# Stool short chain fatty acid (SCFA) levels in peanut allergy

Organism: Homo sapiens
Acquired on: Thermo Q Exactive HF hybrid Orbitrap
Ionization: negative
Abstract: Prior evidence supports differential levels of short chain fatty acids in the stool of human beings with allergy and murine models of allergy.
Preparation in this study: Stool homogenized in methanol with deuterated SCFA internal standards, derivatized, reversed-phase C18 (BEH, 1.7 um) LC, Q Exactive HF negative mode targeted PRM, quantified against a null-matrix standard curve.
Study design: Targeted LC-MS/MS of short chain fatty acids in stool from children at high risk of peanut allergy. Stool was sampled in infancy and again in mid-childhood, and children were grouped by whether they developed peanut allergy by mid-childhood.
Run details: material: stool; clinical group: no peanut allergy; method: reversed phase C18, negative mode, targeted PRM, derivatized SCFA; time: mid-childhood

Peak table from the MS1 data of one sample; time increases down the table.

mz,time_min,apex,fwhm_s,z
385.9383,10.47,6.7e3,10,-
216.8529,10.47,5.8e3,5,-
420.9062,10.48,5.9e3,5,-
299.1281,10.49,1.6e4,3,-
353.1786,10.49,6.7e3,2,-
210.0634,10.49,6.1e3,4,-
287.2223,10.49,1.5e4,4,-
327.1539,10.49,8.3e3,6,-
459.8835,10.49,5.8e3,5,-
327.1432,10.50,2.3e4,7,1
277.1837,10.50,2.0e4,22,-
383.1059,10.50,9.6e3,6,-
292.9864,10.50,7.7e3,17,-
455.1054,10.50,7.7e3,4,-
464.8777,10.50,7.1e3,10,-
437.1243,10.50,6.5e3,2,-
239.9344,10.50,5.9e3,2,-
359.1705,10.50,2.1e4,3,-
461.1222,10.50,1.3e4,8,-
349.1649,10.50,9.1e3,3,-
323.1496,10.50,8.1e3,4,-
398.8858,10.50,8.0e3,29,-
257.1753,10.51,8.8e3,5,-
279.1055,10.51,6.9e3,9,-
411.8540,10.51,6.5e3,3,-
159.1014,10.51,7.8e3,8,-
463.1380,10.51,7.4e3,3,-
336.8553,10.51,7.1e3,20,-
370.1405,10.52,1.0e4,7,-
377.2723,10.52,8.4e3,25,-
173.0444,10.52,5.9e3,3,-
286.9692,10.52,5.7e3,2,-
398.1247,10.52,1.9e4,4,-
413.0724,10.52,7.5e3,4,-
400.9086,10.53,7.3e3,13,-
159.9806,10.53,6.6e3,13,-
369.1734,10.54,1.5e4,4,-
263.8889,10.54,7.5e3,28,-
314.1674,10.54,7.3e3,8,-
353.1786,10.54,5.9e3,1,-
